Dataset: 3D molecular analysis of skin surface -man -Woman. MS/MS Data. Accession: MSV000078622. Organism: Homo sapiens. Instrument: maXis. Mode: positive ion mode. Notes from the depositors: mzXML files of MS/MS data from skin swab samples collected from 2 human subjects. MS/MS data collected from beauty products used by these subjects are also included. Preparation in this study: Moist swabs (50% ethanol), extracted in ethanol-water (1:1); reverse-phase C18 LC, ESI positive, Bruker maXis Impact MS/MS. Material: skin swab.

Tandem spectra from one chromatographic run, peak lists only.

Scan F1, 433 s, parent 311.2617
# m/z	intensità
308.7590	100
293.2535	92
250.1776	85
158.0154	76
210.1462	76
201.1227	69
153.8651	64
291.2292	60
268.2628	58
293.2910	58
309.1407	56
166.8414	53
226.0681	39
225.0369	31

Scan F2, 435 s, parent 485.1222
# m/z	intensità
482.3152	100
482.8119	90
343.2504	87
176.1501	74
311.2870	71
467.2625	69
218.1138	66
357.2091	66
205.1390	65
386.1918	64
483.2928	64
187.1463	61
199.1237	58
271.0635	58

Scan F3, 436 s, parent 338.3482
# m/z	intensità
321.3245	100
192.1755	78
112.1177	75
304.3091	71
233.2092	70
293.3588	68
121.0994	67
224.2402	64
138.1338	58
255.2583	58
282.2814	57
284.2644	57
319.2570	57
167.0649	55

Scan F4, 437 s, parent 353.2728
# m/z	intensità
338.3383	100
321.3324	39
332.3050	24
321.3165	20
321.3112	19
123.1249	19
239.9218	16
176.1579	14
124.1096	14
219.2112	12
204.9792	12
306.2459	12
296.2919	12
310.7867	11

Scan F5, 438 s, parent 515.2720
# m/z	intensità
490.3012	100
482.3143	89
286.2275	82
483.1926	72
155.0940	68
425.3351	66
513.3145	61
245.1506	60
460.2934	58
500.6094	57
492.2863	56
254.1467	55
343.7482	53
356.1227	53

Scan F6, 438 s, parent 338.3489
# m/z	intensità
303.3020	100
277.2124	90
171.1436	69
164.1479	56
304.3127	49
267.1197	48
198.1754	46
278.2202	46
321.3083	46
228.0712	41
293.1715	41
170.1583	40
197.1262	40
237.2628	39

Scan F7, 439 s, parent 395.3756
# m/z	intensità
187.1517	100
393.2033	95
110.1039	94
255.0995	89
318.6779	89
231.1109	87
239.0904	87
327.3051	83
145.0993	79
289.2794	79
133.0955	78
350.7575	76
292.2693	75
370.1506	75

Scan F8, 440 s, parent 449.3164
# m/z	intensità
351.1995	100
449.3209	97
447.3040	91
421.2309	73
243.1511	72
446.2690	67
352.2007	65
447.2689	64
245.2348	60
352.2500	58
405.2007	58
254.1309	57
340.2052	57
144.0770	56

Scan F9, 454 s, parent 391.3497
# m/z	intensità
195.1214	100
380.8525	22
296.8911	21
251.0507	20
133.0821	18
177.1143	18
359.1416	18
381.2488	18
134.0940	16
151.0955	16
143.9076	16
242.9373	16
141.1633	15
173.0760	15

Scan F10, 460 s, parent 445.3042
# m/z	intensità
443.3123	100
151.0734	79
276.1530	77
218.0963	73
307.1735	72
406.7128	69
254.1378	68
177.1104	67
254.7375	64
393.3640	63
363.1543	60
372.7169	57
442.2864	55
188.1060	53

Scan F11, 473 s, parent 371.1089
# m/z	intensità
355.0710	100
356.0697	86
267.9978	54
357.0672	42
285.0083	37
266.9971	34
268.9859	34
248.9839	24
302.0639	24
239.1336	23
227.0506	23
278.9770	22
235.1250	21
265.0144	21

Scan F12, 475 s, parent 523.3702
# m/z	intensità
521.3392	100
520.5126	70
299.0521	47
288.0254	47
519.8434	47
311.2981	42
381.2334	39
177.1078	39
503.2990	38
520.8078	37
298.3607	36
312.2768	36
324.8363	36
476.2801	36

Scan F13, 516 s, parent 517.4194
# m/z	intensità
187.0959	100
197.2242	30
313.3047	25
127.1480	21
255.2652	16
188.1052	16
155.1763	15
466.8370	12
213.2250	11
245.1426	11
218.1021	11
383.3305	10
259.8579	10
327.1611	10

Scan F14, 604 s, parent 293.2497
# m/z	intensità
160.1316	100
293.2481	48
199.0843	40
273.2106	40
225.1144	39
158.9649	27
161.1352	19
160.1691	19

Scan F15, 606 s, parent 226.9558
# m/z	intensità
185.1100	100
207.1994	98
197.1080	94
211.1225	94
221.9278	94
122.0696	93
114.9552	85
225.1055	80
167.1449	74
158.9651	70
167.0600	67
99.8998	65
116.9719	61
198.1140	61
